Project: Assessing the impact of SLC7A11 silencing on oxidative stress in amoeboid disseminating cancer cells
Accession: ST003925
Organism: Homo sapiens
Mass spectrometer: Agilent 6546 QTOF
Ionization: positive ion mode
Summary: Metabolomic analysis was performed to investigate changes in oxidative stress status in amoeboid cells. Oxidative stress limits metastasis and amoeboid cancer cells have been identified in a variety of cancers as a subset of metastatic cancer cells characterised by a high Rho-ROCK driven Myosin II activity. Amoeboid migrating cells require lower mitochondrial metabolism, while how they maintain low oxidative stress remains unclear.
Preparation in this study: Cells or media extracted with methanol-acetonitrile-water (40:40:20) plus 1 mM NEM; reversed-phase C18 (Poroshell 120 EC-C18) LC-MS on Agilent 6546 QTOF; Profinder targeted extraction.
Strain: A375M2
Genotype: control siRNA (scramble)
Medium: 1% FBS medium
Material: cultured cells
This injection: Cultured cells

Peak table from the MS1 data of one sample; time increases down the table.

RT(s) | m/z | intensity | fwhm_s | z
187 | 340.891 | 6.4e3 | 4 | -
187 | 394.894 | 5.7e3 | 4 | -
187 | 432.841 | 5.6e3 | 5 | -
187 | 328.866 | 5.6e3 | 4 | -
187 | 454.833 | 4.9e3 | 4 | -
187 | 122.913 | 4.8e3 | 5 | -
187 | 686.796 | 4.4e3 | 3 | -
187 | 448.817 | 4.4e3 | 4 | -
187 | 476.815 | 4.3e3 | 4 | -
187 | 594.841 | 4.3e3 | 6 | -
187 | 254.843 | 4.1e3 | 4 | -
187 | 161.979 | 4.1e3 | 4 | -
187 | 130.949 | 3.9e3 | 6 | -
187 | 280.895 | 3.8e3 | 3 | -
187 | 474.869 | 3.7e3 | 4 | -
187 | 416.873 | 3.4e3 | 3 | -
187 | 275.887 | 3.4e3 | 6 | -
187 | 216.897 | 3.3e3 | 5 | -
187 | 152.903 | 3.3e3 | 5 | -
187 | 616.824 | 3.2e3 | 7 | -
187 | 376.846 | 2.9e3 | 5 | -
187 | 219.017 | 2.9e3 | 4 | -
187 | 143.969 | 2.9e3 | 6 | -
187 | 140.923 | 2.8e3 | 3 | -
187 | 372.825 | 2.5e3 | 6 | -
187 | 530.815 | 2.5e3 | 11 | -
188 | 106.948 | 4.4e3 | 6 | -
188 | 231.015 | 3.4e3 | 3 | -
188 | 206.055 | 3.0e3 | 4 | -
188 | 100.988 | 2.7e3 | 5 | -
189 | 159.964 | 2.9e3 | 13 | -
190 | 923.025 | 4.8e3 | 10 | -
190 | 101.071 | 3.1e3 | 5 | -
192 | 311.312 | 5.1e3 | 8 | -
192 | 118.909 | 4.8e3 | 8 | -
193 | 110.939 | 3.1e3 | 8 | -
193 | 178.975 | 2.9e3 | 26 | -
193 | 177.974 | 2.7e3 | 11 | -
194 | 280.091 | 6.2e3 | 6 | -
194 | 271.212 | 5.9e3 | 8 | -
194 | 572.862 | 5.0e3 | 11 | -
194 | 405.845 | 3.6e3 | 13 | -
194 | 131.929 | 3.3e3 | 8 | -
194 | 101.977 | 3.2e3 | 8 | -
194 | 294.858 | 2.7e3 | 11 | -
194 | 472.019 | 2.5e3 | 4 | -
195 | 288.841 | 6.4e3 | 7 | -
195 | 210.132 | 4.5e3 | 5 | -
195 | 180.939 | 3.4e3 | 29 | -
195 | 274.896 | 3.3e3 | 17 | -
195 | 616.812 | 3.2e3 | 18 | -
195 | 596.818 | 3.2e3 | 101 | -
195 | 514.779 | 2.8e3 | 6 | -
195 | 272.863 | 2.6e3 | 10 | -
196 | 594.841 | 5.1e3 | 25 | -
196 | 394.980 | 4.6e3 | 6 | -
196 | 361.971 | 4.5e3 | 5 | -
196 | 818.693 | 3.3e3 | 15 | -
196 | 846.701 | 3.0e3 | 7 | -
196 | 106.086 | 2.9e3 | 6 | -
196 | 352.873 | 2.9e3 | 6 | -
196 | 984.714 | 2.8e3 | 9 | -
196 | 170.041 | 2.6e3 | 5 | -
197 | 786.765 | 5.2e3 | 44 | -
197 | 808.740 | 4.6e3 | 6 | -
197 | 786.775 | 2.9e3 | 8 | -
197 | 962.723 | 2.8e3 | 41 | -
197 | 967.064 | 2.7e3 | 25 | -
197 | 121.058 | 2.7e3 | 26 | -
198 | 236.909 | 5.8e3 | 12 | -
198 | 802.730 | 5.6e3 | 38 | -
198 | 207.923 | 3.1e3 | 6 | -
198 | 221.955 | 2.6e3 | 15 | -
199 | 215.921 | 5.5e3 | 107 | -
199 | 670.731 | 3.8e3 | 24 | -
199 | 802.748 | 3.0e3 | 11 | -
199 | 670.746 | 2.9e3 | 11 | -
200 | 376.905 | 5.0e3 | 17 | -
200 | 808.749 | 4.2e3 | 19 | -
200 | 332.857 | 4.0e3 | 15 | -
200 | 574.833 | 4.0e3 | 60 | -
200 | 126.967 | 3.0e3 | 30 | -
200 | 103.039 | 2.9e3 | 5 | -
200 | 102.091 | 2.5e3 | 12 | -
201 | 226.897 | 5.7e3 | 35 | -
201 | 824.703 | 5.5e3 | 11 | -
201 | 228.923 | 5.3e3 | 46 | -
201 | 436.826 | 4.1e3 | 48 | -
201 | 356.894 | 4.0e3 | 18 | -
201 | 380.867 | 3.7e3 | 10 | -
201 | 868.674 | 3.5e3 | 25 | -
201 | 1000.676 | 2.8e3 | 26 | -
202 | 780.750 | 4.6e3 | 12 | -
202 | 862.659 | 3.1e3 | 22 | -
202 | 232.890 | 3.1e3 | 16 | -
202 | 396.832 | 3.0e3 | 6 | -
202 | 100.956 | 3.0e3 | 24 | -
202 | 509.815 | 2.9e3 | 15 | -
202 | 978.686 | 2.6e3 | 19 | -
203 | 426.791 | 2.9e3 | 11 | -
203 | 840.666 | 2.8e3 | 12 | -
203 | 516.807 | 2.7e3 | 35 | -
203 | 692.725 | 2.7e3 | 11 | -
204 | 356.888 | 3.6e3 | 6 | -
204 | 391.888 | 3.1e3 | 17 | -
204 | 304.874 | 2.9e3 | 11 | -
204 | 590.816 | 2.7e3 | 23 | -
205 | 830.729 | 3.4e3 | 25 | -
205 | 286.913 | 2.6e3 | 53 | -
205 | 648.771 | 2.6e3 | 11 | -
206 | 198.918 | 5.0e3 | 20 | -
206 | 960.963 | 4.6e3 | 77 | -
206 | 332.094 | 4.2e3 | 4 | -
206 | 198.911 | 4.0e3 | 18 | -
206 | 574.825 | 3.8e3 | 18 | -
206 | 216.950 | 3.7e3 | 13 | -
206 | 430.828 | 3.4e3 | 29 | -
206 | 156.919 | 3.2e3 | 25 | -
206 | 421.831 | 2.8e3 | 16 | -
207 | 664.719 | 4.4e3 | 50 | -
207 | 413.853 | 4.2e3 | 14 | -
207 | 314.842 | 3.3e3 | 33 | -
207 | 430.835 | 3.2e3 | 13 | -
207 | 306.889 | 3.2e3 | 112 | -
207 | 332.830 | 3.0e3 | 22 | -
207 | 612.792 | 2.8e3 | 26 | -
208 | 943.989 | 3.5e3 | 20 | -
208 | 786.774 | 3.4e3 | 17 | -
208 | 126.127 | 2.9e3 | 35 | -
208 | 302.901 | 2.9e3 | 14 | -
208 | 112.111 | 2.6e3 | 8 | -
208 | 978.707 | 2.5e3 | 11 | -
208 | 874.690 | 2.5e3 | 60 | -
209 | 122.071 | 3.7e3 | 10 | -
209 | 401.865 | 2.6e3 | 9 | -
210 | 436.819 | 3.5e3 | 45 | -
210 | 846.684 | 3.4e3 | 20 | -
210 | 906.637 | 2.7e3 | 8 | -
211 | 313.884 | 3.5e3 | 32 | -
211 | 698.728 | 2.7e3 | 11 | -
212 | 114.066 | 6.8e3 | 6 | -
212 | 510.825 | 4.9e3 | 19 | -
212 | 764.797 | 3.3e3 | 18 | -
212 | 112.112 | 2.7e3 | 25 | -
212 | 240.893 | 2.5e3 | 18 | -
213 | 225.902 | 5.0e3 | 127 | -
213 | 116.070 | 3.0e3 | 4 | -
213 | 197.128 | 2.9e3 | 6 | -
213 | 376.910 | 2.7e3 | 7 | -
214 | 129.138 | 4.1e3 | 20 | -
214 | 304.874 | 2.7e3 | 8 | -
214 | 618.801 | 2.5e3 | 32 | -
215 | 416.835 | 4.2e3 | 89 | -
215 | 466.774 | 3.4e3 | 10 | -
215 | 314.874 | 2.9e3 | 10 | -
216 | 122.913 | 3.8e3 | 59 | -
216 | 512.779 | 3.4e3 | 50 | -
216 | 429.830 | 3.2e3 | 45 | -
216 | 616.818 | 2.8e3 | 17 | -
217 | 528.788 | 2.6e3 | 18 | -
218 | 414.863 | 3.3e3 | 7 | -
218 | 316.853 | 3.1e3 | 98 | -
218 | 967.052 | 2.6e3 | 10 | -
219 | 518.796 | 3.4e3 | 38 | -
219 | 1016.640 | 2.6e3 | 56 | -
219 | 221.955 | 2.6e3 | 16 | -
219 | 508.001 | 2.5e3 | 18 | -
220 | 472.799 | 3.1e3 | 12 | -
220 | 604.808 | 2.7e3 | 14 | -
220 | 808.759 | 2.7e3 | 8 | -
220 | 402.856 | 2.5e3 | 6 | -
221 | 462.841 | 3.2e3 | 37 | -
221 | 596.803 | 2.5e3 | 27 | -
222 | 808.748 | 4.4e3 | 30 | -
222 | 478.807 | 3.9e3 | 58 | -
222 | 788.744 | 2.5e3 | 35 | -
223 | 252.872 | 4.3e3 | 98 | -
223 | 840.679 | 3.5e3 | 32 | -
223 | 642.754 | 2.8e3 | 16 | -
223 | 984.712 | 2.5e3 | 21 | -
223 | 884.637 | 2.5e3 | 110 | -
224 | 824.725 | 3.6e3 | 6 | -
224 | 978.691 | 3.5e3 | 56 | -
224 | 203.222 | 2.8e3 | 26 | -
224 | 310.892 | 2.6e3 | 8 | -
224 | 416.855 | 2.5e3 | 32 | -
225 | 692.718 | 3.2e3 | 22 | -
225 | 862.672 | 2.9e3 | 38 | -
226 | 550.878 | 4.8e3 | 24 | -
226 | 116.948 | 3.6e3 | 466 | -
226 | 852.709 | 3.1e3 | 81 | -
226 | 275.887 | 3.0e3 | 72 | -
226 | 967.064 | 2.7e3 | 71 | -
227 | 510.825 | 5.7e3 | 62 | -
227 | 943.995 | 3.5e3 | 10 | -
227 | 421.834 | 3.2e3 | 69 | -
227 | 236.887 | 2.8e3 | 52 | -
227 | 628.748 | 2.8e3 | 20 | -
227 | 232.871 | 2.7e3 | 30 | -
227 | 518.790 | 2.7e3 | 11 | -
